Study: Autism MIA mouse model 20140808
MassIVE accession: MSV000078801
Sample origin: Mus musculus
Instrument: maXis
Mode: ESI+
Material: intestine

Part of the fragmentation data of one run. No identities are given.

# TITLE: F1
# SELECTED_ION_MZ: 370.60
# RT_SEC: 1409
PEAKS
187.67 : 36%
212.61 : 35%
279.04 : 35%
287.10 : 36%
304.61 : 40%
307.11 : 49%
313.62 : 36%
315.60 : 39%
316.61 : 41%
322.78 : 37%
323.11 : 36%
336.93 : 41%
340.63 : 42%
342.65 : 37%
345.62 : 73%
346.60 : 49%
349.62 : 40%
354.62 : 100%
357.11 : 44%
362.62 : 36%
368.13 : 36%
370.60 : 40%
//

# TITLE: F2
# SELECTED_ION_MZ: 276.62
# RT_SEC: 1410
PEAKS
116.44 : 53%
136.93 : 34%
154.23 : 40%
159.25 : 34%
180.95 : 46%
198.93 : 78%
198.97 : 41%
208.29 : 51%
210.18 : 49%
216.94 : 66%
217.91 : 55%
230.92 : 34%
230.95 : 38%
234.95 : 100%
235.94 : 34%
236.98 : 46%
241.09 : 55%
252.78 : 43%
252.97 : 81%
253.97 : 38%
257.96 : 37%
269.09 : 39%
//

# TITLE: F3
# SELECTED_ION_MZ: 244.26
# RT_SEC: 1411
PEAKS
91.95 : 24%
128.08 : 25%
135.11 : 29%
136.01 : 26%
136.94 : 26%
138.62 : 23%
151.84 : 30%
153.98 : 29%
167.04 : 32%
171.02 : 27%
178.42 : 28%
190.91 : 24%
191.01 : 26%
194.91 : 24%
206.02 : 25%
207.02 : 28%
213.94 : 27%
221.93 : 24%
230.93 : 30%
239.92 : 26%
241.11 : 27%
244.26 : 100%
//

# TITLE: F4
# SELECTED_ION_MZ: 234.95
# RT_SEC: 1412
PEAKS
46.12 : 47%
99.01 : 39%
109.11 : 42%
115.97 : 41%
164.93 : 43%
168.93 : 83%
180.93 : 70%
182.94 : 47%
186.94 : 44%
189.93 : 45%
190.60 : 60%
191.09 : 51%
199.93 : 40%
202.95 : 40%
204.93 : 62%
205.91 : 41%
210.96 : 39%
214.91 : 42%
216.95 : 55%
218.92 : 42%
232.94 : 54%
234.95 : 100%
//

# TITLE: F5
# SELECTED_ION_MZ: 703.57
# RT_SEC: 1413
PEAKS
133.09 : 36%
159.11 : 41%
163.29 : 47%
184.07 : 100%
306.63 : 50%
351.63 : 62%
373.12 : 36%
428.88 : 38%
433.54 : 47%
494.80 : 41%
496.31 : 39%
517.81 : 38%
560.01 : 50%
570.25 : 54%
574.42 : 50%
581.24 : 46%
595.78 : 46%
596.89 : 51%
614.21 : 38%
624.47 : 36%
672.21 : 35%
676.75 : 36%
//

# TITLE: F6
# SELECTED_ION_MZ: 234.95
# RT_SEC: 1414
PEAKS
88.78 : 32%
117.06 : 39%
135.90 : 33%
136.79 : 29%
143.08 : 29%
147.00 : 35%
154.99 : 30%
156.50 : 36%
169.99 : 32%
171.96 : 32%
181.95 : 31%
184.95 : 30%
185.13 : 30%
187.95 : 41%
188.11 : 49%
189.54 : 33%
195.91 : 30%
198.94 : 51%
199.04 : 33%
208.07 : 31%
234.95 : 100%
235.16 : 35%
//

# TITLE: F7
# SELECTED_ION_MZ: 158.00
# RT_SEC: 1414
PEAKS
106.56 : 21%
106.96 : 34%
106.99 : 20%
107.13 : 24%
115.97 : 50%
116.46 : 32%
116.97 : 22%
120.94 : 22%
124.97 : 77%
127.97 : 26%
128.97 : 25%
131.98 : 17%
133.64 : 22%
133.98 : 100%
134.48 : 31%
136.97 : 30%
142.99 : 16%
143.03 : 32%
143.98 : 30%
146.01 : 26%
152.96 : 32%
153.97 : 24%
//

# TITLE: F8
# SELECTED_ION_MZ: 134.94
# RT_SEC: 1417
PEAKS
89.45 : 81%
94.52 : 100%
97.96 : 69%
113.99 : 91%
122.05 : 76%
124.98 : 27%
125.01 : 58%
134.94 : 78%
//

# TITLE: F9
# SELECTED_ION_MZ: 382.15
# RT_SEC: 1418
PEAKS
170.32 : 32%
180.07 : 37%
182.05 : 71%
219.18 : 33%
250.12 : 100%
259.93 : 32%
270.65 : 37%
283.91 : 35%
288.91 : 31%
306.44 : 36%
314.88 : 31%
329.28 : 31%
331.23 : 34%
338.60 : 30%
339.70 : 29%
354.60 : 33%
354.89 : 44%
364.04 : 30%
368.88 : 31%
369.08 : 31%
372.62 : 32%
382.16 : 74%
//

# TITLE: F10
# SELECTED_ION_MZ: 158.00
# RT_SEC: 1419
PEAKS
97.96 : 65%
98.96 : 34%
106.99 : 35%
107.96 : 32%
114.95 : 22%
115.97 : 30%
116.98 : 56%
120.94 : 22%
124.97 : 37%
125.00 : 22%
126.99 : 30%
132.91 : 19%
133.98 : 100%
134.47 : 65%
134.94 : 41%
138.96 : 22%
141.96 : 23%
142.98 : 21%
143.98 : 31%
153.95 : 18%
154.50 : 24%
154.97 : 25%
//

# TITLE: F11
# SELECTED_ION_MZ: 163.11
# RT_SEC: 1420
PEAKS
92.03 : 44%
112.54 : 36%
115.98 : 38%
117.02 : 39%
118.98 : 34%
119.04 : 47%
119.07 : 36%
127.92 : 49%
128.05 : 39%
130.55 : 58%
133.98 : 40%
137.06 : 63%
139.56 : 100%
140.06 : 75%
140.49 : 37%
140.56 : 34%
143.49 : 46%
145.07 : 34%
148.56 : 64%
149.06 : 39%
151.07 : 48%
154.48 : 38%
//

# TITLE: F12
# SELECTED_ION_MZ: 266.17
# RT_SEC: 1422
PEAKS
57.69 : 32%
120.98 : 37%
138.99 : 36%
153.07 : 35%
165.95 : 35%
172.99 : 37%
177.01 : 31%
211.85 : 36%
222.31 : 42%
224.08 : 32%
230.00 : 36%
236.07 : 33%
239.94 : 37%
241.10 : 37%
241.40 : 32%
251.09 : 40%
252.93 : 33%
254.60 : 48%
256.44 : 37%
261.94 : 34%
263.93 : 41%
266.17 : 100%
//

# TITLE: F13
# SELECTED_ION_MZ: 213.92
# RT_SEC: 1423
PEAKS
120.48 : 37%
124.97 : 55%
125.99 : 42%
130.93 : 36%
133.98 : 57%
134.94 : 42%
138.96 : 41%
142.98 : 59%
143.48 : 37%
172.02 : 44%
172.97 : 50%
174.93 : 62%
176.96 : 39%
183.44 : 36%
185.93 : 56%
188.43 : 41%
194.95 : 36%
195.91 : 38%
200.95 : 100%
201.45 : 50%
201.94 : 45%
204.47 : 53%
//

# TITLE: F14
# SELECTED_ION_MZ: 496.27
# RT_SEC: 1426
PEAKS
51.45 : 87%
226.95 : 67%
240.06 : 75%
271.81 : 70%
309.21 : 66%
318.03 : 100%
329.89 : 64%
354.24 : 63%
385.82 : 64%
391.22 : 79%
400.34 : 81%
401.00 : 70%
410.81 : 76%
415.26 : 67%
415.29 : 72%
415.90 : 66%
423.91 : 81%
428.29 : 72%
429.48 : 88%
441.25 : 72%
448.83 : 70%
455.82 : 70%
//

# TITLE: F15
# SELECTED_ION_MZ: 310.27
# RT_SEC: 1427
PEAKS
80.64 : 23%
123.11 : 21%
127.10 : 21%
156.89 : 23%
164.06 : 22%
165.05 : 26%
201.01 : 24%
210.90 : 27%
232.55 : 25%
240.92 : 22%
258.90 : 28%
259.98 : 27%
265.54 : 22%
268.92 : 28%
278.93 : 25%
281.04 : 27%
286.93 : 47%
291.37 : 25%
294.92 : 33%
300.08 : 23%
300.90 : 26%
310.27 : 100%
//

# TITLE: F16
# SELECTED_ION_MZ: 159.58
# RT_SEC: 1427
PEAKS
53.32 : 40%
101.95 : 40%
106.97 : 69%
106.99 : 37%
115.56 : 35%
116.98 : 40%
123.96 : 32%
124.54 : 49%
125.53 : 22%
125.98 : 51%
128.06 : 30%
128.98 : 35%
133.98 : 59%
134.49 : 64%
134.95 : 43%
136.96 : 47%
139.56 : 100%
143.47 : 45%
143.67 : 44%
144.07 : 28%
144.23 : 39%
148.57 : 60%
//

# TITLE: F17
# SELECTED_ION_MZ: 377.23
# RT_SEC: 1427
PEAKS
105.07 : 28%
188.12 : 26%
216.11 : 27%
267.91 : 30%
274.93 : 37%
290.91 : 36%
300.16 : 24%
305.11 : 26%
305.79 : 38%
320.88 : 34%
324.37 : 27%
331.21 : 25%
343.03 : 25%
349.14 : 31%
349.25 : 36%
356.88 : 29%
357.04 : 27%
357.13 : 34%
358.48 : 27%
358.58 : 41%
368.15 : 24%
377.23 : 100%
//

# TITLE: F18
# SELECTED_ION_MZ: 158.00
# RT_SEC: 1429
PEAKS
54.14 : 9%
89.45 : 25%
97.97 : 20%
106.96 : 22%
106.99 : 32%
109.50 : 12%
110.04 : 27%
115.97 : 17%
116.98 : 16%
124.97 : 22%
129.02 : 16%
132.98 : 17%
133.98 : 100%
134.12 : 6%
134.48 : 17%
134.98 : 23%
135.99 : 20%
136.94 : 13%
139.07 : 24%
142.99 : 40%
145.98 : 16%
151.04 : 18%
//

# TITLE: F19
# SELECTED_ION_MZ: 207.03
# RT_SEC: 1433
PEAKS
63.22 : 4%
64.74 : 12%
118.94 : 16%
130.20 : 43%
134.95 : 44%
135.02 : 14%
138.97 : 34%
162.23 : 16%
173.44 : 32%
174.03 : 29%
175.95 : 37%
176.90 : 38%
179.97 : 30%
184.05 : 30%
184.96 : 100%
185.10 : 43%
201.96 : 27%
203.21 : 4%
//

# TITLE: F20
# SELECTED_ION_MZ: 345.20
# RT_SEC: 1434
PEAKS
129.07 : 40%
135.08 : 30%
147.08 : 30%
158.10 : 34%
202.95 : 30%
213.13 : 32%
230.10 : 34%
240.95 : 38%
250.49 : 36%
260.92 : 34%
261.15 : 32%
269.92 : 30%
270.42 : 33%
272.87 : 34%
284.88 : 38%
289.92 : 33%
296.67 : 31%
299.92 : 32%
301.05 : 36%
321.38 : 33%
333.48 : 33%
345.21 : 100%
//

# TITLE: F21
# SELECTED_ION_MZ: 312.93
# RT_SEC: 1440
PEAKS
97.42 : 39%
122.10 : 52%
133.97 : 39%
197.03 : 38%
214.92 : 40%
219.28 : 35%
223.56 : 40%
234.94 : 38%
248.90 : 40%
252.57 : 39%
255.14 : 45%
258.91 : 81%
276.91 : 89%
280.37 : 46%
282.02 : 40%
282.40 : 49%
283.90 : 36%
285.08 : 38%
285.95 : 39%
294.92 : 100%
299.13 : 39%
312.93 : 61%
//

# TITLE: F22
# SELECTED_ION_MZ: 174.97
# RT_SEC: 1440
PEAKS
105.95 : 37%
106.96 : 26%
115.96 : 32%
118.92 : 31%
124.02 : 45%
124.97 : 28%
127.04 : 32%
128.98 : 31%
136.94 : 34%
138.95 : 49%
138.96 : 28%
138.99 : 38%
140.47 : 37%
149.09 : 26%
152.09 : 33%
152.95 : 31%
153.97 : 46%
156.96 : 91%
157.97 : 79%
162.49 : 44%
173.07 : 34%
174.97 : 100%
//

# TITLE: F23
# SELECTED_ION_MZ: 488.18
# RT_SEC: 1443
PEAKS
159.12 : 44%
167.03 : 45%
299.14 : 50%
317.07 : 53%
332.87 : 40%
333.10 : 39%
338.01 : 39%
344.12 : 58%
350.12 : 53%
360.89 : 50%
374.83 : 38%
375.88 : 42%
383.16 : 39%
409.14 : 46%
410.83 : 45%
422.07 : 45%
440.19 : 49%
446.86 : 65%
449.87 : 40%
465.69 : 45%
488.18 : 100%
488.24 : 41%
//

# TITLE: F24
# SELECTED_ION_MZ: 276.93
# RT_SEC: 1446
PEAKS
52.64 : 30%
141.57 : 27%
149.03 : 30%
183.91 : 29%
198.93 : 46%
203.06 : 32%
211.58 : 30%
213.97 : 30%
216.94 : 47%
222.92 : 35%
233.05 : 28%
234.95 : 100%
236.01 : 31%
237.16 : 30%
252.96 : 31%
253.41 : 34%
256.10 : 30%
257.97 : 46%
260.13 : 28%
265.09 : 34%
273.45 : 31%
277.14 : 34%
//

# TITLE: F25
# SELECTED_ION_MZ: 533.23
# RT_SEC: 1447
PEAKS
79.11 : 34%
102.55 : 38%
121.00 : 31%
123.95 : 32%
198.02 : 42%
216.54 : 38%
258.05 : 36%
263.17 : 35%
294.12 : 34%
304.62 : 31%
377.92 : 38%
393.23 : 52%
411.24 : 51%
412.23 : 38%
435.85 : 44%
457.29 : 35%
461.06 : 34%
466.47 : 33%
480.02 : 37%
485.57 : 37%
518.26 : 45%
533.23 : 100%
//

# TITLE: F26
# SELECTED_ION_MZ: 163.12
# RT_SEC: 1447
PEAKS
97.96 : 44%
99.07 : 42%
102.02 : 50%
110.02 : 51%
119.05 : 54%
120.96 : 39%
121.55 : 74%
124.98 : 49%
125.49 : 36%
125.53 : 39%
128.05 : 100%
130.55 : 50%
133.07 : 44%
133.98 : 51%
134.48 : 38%
137.06 : 37%
138.54 : 46%
139.56 : 42%
140.05 : 46%
140.55 : 49%
150.07 : 39%
163.12 : 50%
//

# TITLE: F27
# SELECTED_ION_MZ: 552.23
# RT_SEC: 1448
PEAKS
119.10 : 23%
173.01 : 27%
234.15 : 24%
264.15 : 27%
362.94 : 23%
382.89 : 34%
403.16 : 24%
421.25 : 25%
449.16 : 30%
452.75 : 24%
465.08 : 30%
494.82 : 26%
496.47 : 24%
501.29 : 31%
524.23 : 31%
536.98 : 23%
538.00 : 34%
543.17 : 26%
545.23 : 26%
550.31 : 25%
552.23 : 100%
552.30 : 27%
//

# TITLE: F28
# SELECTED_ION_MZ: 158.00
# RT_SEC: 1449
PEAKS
97.96 : 41%
106.97 : 32%
106.99 : 27%
113.29 : 24%
113.96 : 32%
115.97 : 78%
117.97 : 24%
124.97 : 41%
126.55 : 17%
130.02 : 24%
133.98 : 100%
134.48 : 41%
134.94 : 25%
134.98 : 34%
142.99 : 26%
143.49 : 50%
143.99 : 38%
145.49 : 42%
151.98 : 31%
155.05 : 32%
//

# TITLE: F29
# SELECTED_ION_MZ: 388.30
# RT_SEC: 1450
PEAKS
97.21 : 38%
144.10 : 44%
145.05 : 33%
147.08 : 40%
170.97 : 39%
228.08 : 40%
228.98 : 38%
260.92 : 38%
268.66 : 34%
290.92 : 37%
301.92 : 33%
303.47 : 35%
324.16 : 34%
331.51 : 47%
345.61 : 40%
346.90 : 49%
347.90 : 35%
354.19 : 56%
358.62 : 34%
360.58 : 42%
381.14 : 38%
388.31 : 100%
//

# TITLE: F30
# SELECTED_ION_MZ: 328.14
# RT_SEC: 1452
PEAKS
157.61 : 13%
164.08 : 12%
167.51 : 13%
232.63 : 13%
238.11 : 49%
239.61 : 12%
252.13 : 12%
262.13 : 12%
268.12 : 36%
268.62 : 20%
277.10 : 13%
295.43 : 16%
298.13 : 22%
298.31 : 15%
298.92 : 12%
299.91 : 13%
306.90 : 14%
309.12 : 17%
310.13 : 15%
321.42 : 13%
326.62 : 13%
328.14 : 100%
//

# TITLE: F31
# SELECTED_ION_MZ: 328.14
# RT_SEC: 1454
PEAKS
144.06 : 8%
215.11 : 16%
238.11 : 44%
238.61 : 12%
239.12 : 11%
240.11 : 8%
245.12 : 26%
246.12 : 11%
250.11 : 10%
253.59 : 10%
268.12 : 65%
268.62 : 30%
269.12 : 8%
270.08 : 8%
275.13 : 17%
277.13 : 11%
297.91 : 8%
298.13 : 44%
298.63 : 24%
318.10 : 8%
324.28 : 9%
328.14 : 100%
//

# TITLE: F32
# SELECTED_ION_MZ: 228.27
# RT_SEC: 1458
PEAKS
72.81 : 31%
86.52 : 32%
109.10 : 24%
113.97 : 22%
123.48 : 28%
125.99 : 24%
145.96 : 27%
149.54 : 25%
150.51 : 24%
156.99 : 29%
159.57 : 22%
163.65 : 23%
166.95 : 42%
167.02 : 24%
167.91 : 29%
181.09 : 30%
184.99 : 28%
200.94 : 29%
202.07 : 28%
206.45 : 24%
212.64 : 23%
228.27 : 100%
//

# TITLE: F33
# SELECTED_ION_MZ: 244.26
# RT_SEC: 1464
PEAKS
109.06 : 16%
151.57 : 20%
155.05 : 16%
158.03 : 17%
164.57 : 18%
167.03 : 17%
167.54 : 18%
176.05 : 20%
189.14 : 29%
197.95 : 16%
205.09 : 16%
205.92 : 16%
209.02 : 19%
210.14 : 17%
212.66 : 16%
214.96 : 20%
219.13 : 16%
223.64 : 32%
230.93 : 20%
231.94 : 20%
240.08 : 20%
244.26 : 100%
//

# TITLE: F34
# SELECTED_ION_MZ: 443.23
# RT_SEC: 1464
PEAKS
143.00 : 16%
144.08 : 24%
152.07 : 20%
259.61 : 17%
271.93 : 18%
279.17 : 22%
307.08 : 15%
312.89 : 19%
320.85 : 22%
355.86 : 17%
360.85 : 22%
379.84 : 18%
382.06 : 18%
393.65 : 20%
397.00 : 17%
409.84 : 16%
413.69 : 22%
415.51 : 15%
428.72 : 17%
435.20 : 22%
441.23 : 15%
443.23 : 100%
//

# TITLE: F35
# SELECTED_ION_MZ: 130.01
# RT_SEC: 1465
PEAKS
48.47 : 78%
74.04 : 59%
76.93 : 58%
88.49 : 34%
103.97 : 55%
109.00 : 100%
109.01 : 33%
116.93 : 45%
117.93 : 64%
130.00 : 55%
130.16 : 42%
//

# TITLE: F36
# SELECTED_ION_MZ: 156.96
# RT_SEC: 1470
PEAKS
97.96 : 29%
106.06 : 28%
107.00 : 50%
108.00 : 21%
108.96 : 31%
115.97 : 34%
116.98 : 25%
124.98 : 48%
126.57 : 32%
130.07 : 21%
133.98 : 100%
134.07 : 29%
134.50 : 31%
134.94 : 23%
134.98 : 32%
140.96 : 23%
142.98 : 27%
143.47 : 21%
145.49 : 21%
154.96 : 27%
155.06 : 22%
156.97 : 22%
//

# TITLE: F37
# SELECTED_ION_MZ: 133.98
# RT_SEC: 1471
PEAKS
57.15 : 6%
62.56 : 6%
93.94 : 35%
94.09 : 14%
111.49 : 6%
114.89 : 6%
114.97 : 41%
115.97 : 38%
116.93 : 48%
124.97 : 100%
133.98 : 58%
//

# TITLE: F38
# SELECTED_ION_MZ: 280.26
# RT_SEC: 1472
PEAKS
138.94 : 33%
147.13 : 42%
153.96 : 41%
157.01 : 38%
177.59 : 34%
180.96 : 50%
191.59 : 37%
195.97 : 33%
200.10 : 100%
213.91 : 52%
218.95 : 41%
221.93 : 41%
231.44 : 36%
231.93 : 41%
237.95 : 38%
246.13 : 45%
247.39 : 46%
249.47 : 35%
258.96 : 38%
265.42 : 37%
266.60 : 45%
280.27 : 45%
//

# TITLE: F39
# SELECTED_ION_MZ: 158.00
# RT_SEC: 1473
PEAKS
58.72 : 23%
67.55 : 33%
94.84 : 29%
99.52 : 38%
106.96 : 31%
106.99 : 34%
115.97 : 59%
116.47 : 34%
116.97 : 28%
117.94 : 38%
118.93 : 21%
124.97 : 76%
130.56 : 19%
133.98 : 100%
134.99 : 40%
137.43 : 38%
138.96 : 33%
142.72 : 36%
142.99 : 63%
143.98 : 35%
144.08 : 31%
145.62 : 38%
//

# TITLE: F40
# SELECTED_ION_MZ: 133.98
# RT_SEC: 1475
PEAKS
64.73 : 13%
88.46 : 34%
97.97 : 53%
115.93 : 10%
116.93 : 47%
124.98 : 8%
133.98 : 100%
//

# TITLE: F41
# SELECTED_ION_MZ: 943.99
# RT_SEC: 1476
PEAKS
203.19 : 26%
227.11 : 19%
244.09 : 26%
356.62 : 19%
384.23 : 21%
601.26 : 18%
699.25 : 29%
755.68 : 19%
769.96 : 31%
790.68 : 19%
793.25 : 13%
845.42 : 23%
856.14 : 23%
863.75 : 20%
876.29 : 23%
880.63 : 20%
882.12 : 30%
894.64 : 12%
910.68 : 36%
928.64 : 19%
943.99 : 100%
944.13 : 19%
//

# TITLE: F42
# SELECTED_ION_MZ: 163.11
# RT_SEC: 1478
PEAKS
88.81 : 20%
92.03 : 18%
96.50 : 20%
97.96 : 16%
111.10 : 18%
112.54 : 19%
113.04 : 17%
119.05 : 20%
121.55 : 21%
128.98 : 22%
130.55 : 79%
133.00 : 17%
133.98 : 17%
134.98 : 21%
137.06 : 37%
139.56 : 100%
140.06 : 18%
141.56 : 22%
142.05 : 21%
143.49 : 21%
143.57 : 22%
148.57 : 41%
//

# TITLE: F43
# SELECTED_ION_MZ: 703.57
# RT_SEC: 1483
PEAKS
170.35 : 27%
184.07 : 100%
212.10 : 22%
231.09 : 22%
267.13 : 25%
299.14 : 28%
363.06 : 27%
385.08 : 25%
393.86 : 23%
494.81 : 24%
502.13 : 31%
591.74 : 21%
603.33 : 29%
603.68 : 30%
607.05 : 25%
612.45 : 22%
622.87 : 22%
637.46 : 23%
662.21 : 22%
670.60 : 24%
703.49 : 26%
703.56 : 42%
//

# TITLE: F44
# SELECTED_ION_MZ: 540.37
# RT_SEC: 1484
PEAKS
133.10 : 28%
177.17 : 32%
181.20 : 32%
185.14 : 58%
229.19 : 28%
246.05 : 35%
249.15 : 29%
255.20 : 29%
257.02 : 27%
383.34 : 33%
390.40 : 33%
392.82 : 30%
429.81 : 27%
456.82 : 28%
482.31 : 35%
488.29 : 38%
498.49 : 55%
504.36 : 40%
507.50 : 62%
522.21 : 30%
522.37 : 48%
540.37 : 100%
//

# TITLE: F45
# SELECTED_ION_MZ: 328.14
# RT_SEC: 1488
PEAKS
108.01 : 33%
155.08 : 36%
185.10 : 36%
208.60 : 32%
209.10 : 33%
221.93 : 36%
223.61 : 37%
231.13 : 34%
238.61 : 56%
245.14 : 37%
252.11 : 44%
253.12 : 34%
257.13 : 44%
263.91 : 39%
268.12 : 100%
275.13 : 68%
275.65 : 32%
289.13 : 33%
298.13 : 69%
310.13 : 55%
310.62 : 51%
328.14 : 61%
//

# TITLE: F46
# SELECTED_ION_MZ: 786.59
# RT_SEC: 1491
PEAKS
66.73 : 46%
130.59 : 28%
135.01 : 48%
164.00 : 28%
184.07 : 100%
308.86 : 51%
352.91 : 35%
525.54 : 31%
536.35 : 32%
555.79 : 31%
567.23 : 31%
614.69 : 33%
644.20 : 38%
647.71 : 38%
682.44 : 23%
690.24 : 26%
692.11 : 29%
694.24 : 27%
698.73 : 41%
783.53 : 36%
784.61 : 31%
786.60 : 41%
//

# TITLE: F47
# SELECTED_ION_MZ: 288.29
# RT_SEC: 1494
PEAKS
132.95 : 25%
138.14 : 25%
173.00 : 23%
190.60 : 37%
210.21 : 25%
210.48 : 37%
221.93 : 32%
234.95 : 25%
252.11 : 29%
262.95 : 27%
265.06 : 26%
265.11 : 25%
265.91 : 24%
268.27 : 23%
269.27 : 45%
269.62 : 26%
273.07 : 34%
273.92 : 29%
286.14 : 25%
286.28 : 31%
288.15 : 34%
288.28 : 100%
//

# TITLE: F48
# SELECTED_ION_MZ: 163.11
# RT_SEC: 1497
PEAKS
50.91 : 42%
108.22 : 39%
108.50 : 40%
119.04 : 73%
120.05 : 36%
121.55 : 38%
122.05 : 40%
128.05 : 100%
128.14 : 35%
130.55 : 86%
131.05 : 63%
133.80 : 38%
134.98 : 40%
137.06 : 62%
137.56 : 53%
137.76 : 41%
138.05 : 38%
139.56 : 73%
142.98 : 36%
148.56 : 46%
151.07 : 55%
158.00 : 39%
//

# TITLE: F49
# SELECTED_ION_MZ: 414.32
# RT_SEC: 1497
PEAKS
144.09 : 35%
243.99 : 38%
271.67 : 39%
291.64 : 42%
297.42 : 36%
299.82 : 43%
317.85 : 38%
318.88 : 36%
326.23 : 40%
328.84 : 36%
330.33 : 52%
330.39 : 37%
331.62 : 36%
332.86 : 39%
332.96 : 40%
353.11 : 37%
368.89 : 41%
380.74 : 40%
388.63 : 48%
388.89 : 36%
396.87 : 40%
414.32 : 100%
//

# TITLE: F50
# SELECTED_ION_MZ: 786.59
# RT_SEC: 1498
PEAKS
147.00 : 26%
184.07 : 100%
203.13 : 29%
226.11 : 31%
462.23 : 20%
530.74 : 20%
577.20 : 18%
578.31 : 20%
587.29 : 20%
602.28 : 22%
625.69 : 27%
640.64 : 27%
650.52 : 21%
655.04 : 31%
693.72 : 22%
722.64 : 24%
724.71 : 19%
754.22 : 35%
782.59 : 18%
784.58 : 20%
786.61 : 39%
786.81 : 39%
//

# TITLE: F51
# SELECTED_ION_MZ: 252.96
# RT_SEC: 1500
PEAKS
120.02 : 26%
134.11 : 32%
135.12 : 26%
157.10 : 30%
164.15 : 27%
167.00 : 27%
170.01 : 25%
189.13 : 31%
190.92 : 29%
192.94 : 28%
210.44 : 46%
212.93 : 33%
218.95 : 60%
221.54 : 33%
230.93 : 29%
231.13 : 27%
231.94 : 30%
234.01 : 30%
234.95 : 100%
235.05 : 29%
242.64 : 29%
252.97 : 45%
//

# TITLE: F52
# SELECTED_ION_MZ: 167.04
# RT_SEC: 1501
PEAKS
51.88 : 23%
89.95 : 44%
96.37 : 33%
105.96 : 30%
109.49 : 18%
110.97 : 29%
114.47 : 41%
116.96 : 38%
123.98 : 35%
124.98 : 100%
125.98 : 30%
130.58 : 35%
133.98 : 40%
135.98 : 21%
139.59 : 33%
143.98 : 33%
144.01 : 30%
145.49 : 24%
155.03 : 25%
157.08 : 26%
157.52 : 35%
162.01 : 26%
//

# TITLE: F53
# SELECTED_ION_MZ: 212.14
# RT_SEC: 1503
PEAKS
51.31 : 42%
106.96 : 37%
124.97 : 100%
125.99 : 41%
130.37 : 41%
133.98 : 42%
142.98 : 35%
146.95 : 36%
156.46 : 37%
157.94 : 36%
164.93 : 39%
166.95 : 36%
172.99 : 57%
174.96 : 40%
178.04 : 37%
181.45 : 36%
184.97 : 44%
185.02 : 38%
185.96 : 41%
192.03 : 43%
203.08 : 36%
203.14 : 46%
//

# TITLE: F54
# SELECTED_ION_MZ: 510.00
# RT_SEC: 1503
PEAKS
230.94 : 32%
239.06 : 42%
280.08 : 100%
319.15 : 35%
358.37 : 35%
364.33 : 36%
388.87 : 34%
401.56 : 59%
418.79 : 31%
418.86 : 34%
423.83 : 36%
447.90 : 40%
448.94 : 41%
458.82 : 43%
465.08 : 51%
469.80 : 46%
480.71 : 38%
486.61 : 35%
486.79 : 37%
495.20 : 49%
498.51 : 41%
508.15 : 38%
//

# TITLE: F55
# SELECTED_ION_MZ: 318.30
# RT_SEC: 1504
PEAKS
151.15 : 14%
161.07 : 13%
162.94 : 12%
188.41 : 12%
213.89 : 13%
224.43 : 11%
234.95 : 12%
276.15 : 15%
278.12 : 14%
280.91 : 13%
282.28 : 12%
287.40 : 12%
287.43 : 16%
290.92 : 14%
291.05 : 15%
291.92 : 12%
299.91 : 15%
300.29 : 44%
302.24 : 13%
307.01 : 12%
316.33 : 20%
318.30 : 100%
//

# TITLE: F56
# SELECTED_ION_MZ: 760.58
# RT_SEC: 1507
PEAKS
146.68 : 25%
184.07 : 73%
530.81 : 23%
541.47 : 32%
555.15 : 41%
580.82 : 36%
609.24 : 36%
618.74 : 24%
623.50 : 23%
623.52 : 36%
626.30 : 26%
630.28 : 24%
674.74 : 25%
679.61 : 26%
682.46 : 27%
685.34 : 29%
701.96 : 27%
711.69 : 36%
720.74 : 26%
729.40 : 25%
758.57 : 42%
760.57 : 100%
//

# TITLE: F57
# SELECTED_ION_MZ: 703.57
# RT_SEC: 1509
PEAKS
99.06 : 39%
138.05 : 29%
183.53 : 32%
184.07 : 78%
299.13 : 37%
330.70 : 32%
372.16 : 36%
499.33 : 32%
569.91 : 47%
583.38 : 31%
584.27 : 30%
587.78 : 40%
597.28 : 29%
612.35 : 29%
670.37 : 28%
672.08 : 36%
674.99 : 29%
691.85 : 32%
701.44 : 30%
701.77 : 43%
703.58 : 100%
703.66 : 34%
//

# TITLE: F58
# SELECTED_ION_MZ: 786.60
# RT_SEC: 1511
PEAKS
68.13 : 29%
133.18 : 19%
184.08 : 48%
185.09 : 22%
283.14 : 21%
318.36 : 18%
406.19 : 25%
410.15 : 22%
599.74 : 22%
601.55 : 19%
604.37 : 23%
622.82 : 21%
643.28 : 21%
649.52 : 23%
651.54 : 21%
666.71 : 25%
691.70 : 21%
694.73 : 21%
698.65 : 30%
703.18 : 21%
741.16 : 21%
786.62 : 100%
//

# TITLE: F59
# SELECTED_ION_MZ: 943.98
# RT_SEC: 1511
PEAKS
309.05 : 16%
475.36 : 27%
618.11 : 5%
630.15 : 20%
634.72 : 41%
637.91 : 25%
723.59 : 24%
749.51 : 22%
779.65 : 36%
780.71 : 19%
788.15 : 32%
830.30 : 76%
849.78 : 34%
852.88 : 12%
860.64 : 19%
879.09 : 25%
894.64 : 21%
897.36 : 21%
902.10 : 19%
912.24 : 27%
921.61 : 27%
943.99 : 100%
//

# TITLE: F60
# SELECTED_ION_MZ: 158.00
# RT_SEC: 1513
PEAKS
58.07 : 27%
97.96 : 25%
115.97 : 60%
116.47 : 31%
116.97 : 48%
117.96 : 27%
124.50 : 28%
124.97 : 47%
126.97 : 29%
128.02 : 34%
133.06 : 28%
133.98 : 100%
137.54 : 28%
138.97 : 20%
142.98 : 24%
144.05 : 22%
149.06 : 24%
150.98 : 20%
152.95 : 21%
153.60 : 34%
154.98 : 36%
155.00 : 30%
//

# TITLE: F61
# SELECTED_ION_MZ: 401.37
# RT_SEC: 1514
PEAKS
110.04 : 29%
174.03 : 27%
183.98 : 54%
216.88 : 34%
219.17 : 49%
236.64 : 29%
295.20 : 27%
302.98 : 34%
313.21 : 35%
319.86 : 30%
337.21 : 27%
339.22 : 38%
339.84 : 43%
356.33 : 27%
357.63 : 27%
359.85 : 27%
367.20 : 32%
369.63 : 29%
378.76 : 36%
388.29 : 35%
391.58 : 45%
401.37 : 100%
//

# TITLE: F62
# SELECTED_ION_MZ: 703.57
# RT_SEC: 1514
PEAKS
184.07 : 100%
185.08 : 25%
185.10 : 33%
299.13 : 22%
318.29 : 20%
365.55 : 25%
430.84 : 19%
546.76 : 20%
558.75 : 20%
597.28 : 20%
600.47 : 32%
601.26 : 19%
607.77 : 18%
609.76 : 27%
634.28 : 24%
644.77 : 21%
660.56 : 18%
684.20 : 19%
685.88 : 20%
686.70 : 19%
701.68 : 18%
703.56 : 32%
//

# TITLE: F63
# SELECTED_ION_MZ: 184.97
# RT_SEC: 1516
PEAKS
46.70 : 54%
65.77 : 39%
90.33 : 49%
97.96 : 63%
117.93 : 39%
124.98 : 64%
131.98 : 51%
133.98 : 93%
134.48 : 40%
134.97 : 54%
135.48 : 45%
137.56 : 43%
142.99 : 100%
143.98 : 53%
144.07 : 41%
146.96 : 42%
154.96 : 47%
159.01 : 42%
160.99 : 49%
170.96 : 48%
172.98 : 44%
177.98 : 48%
//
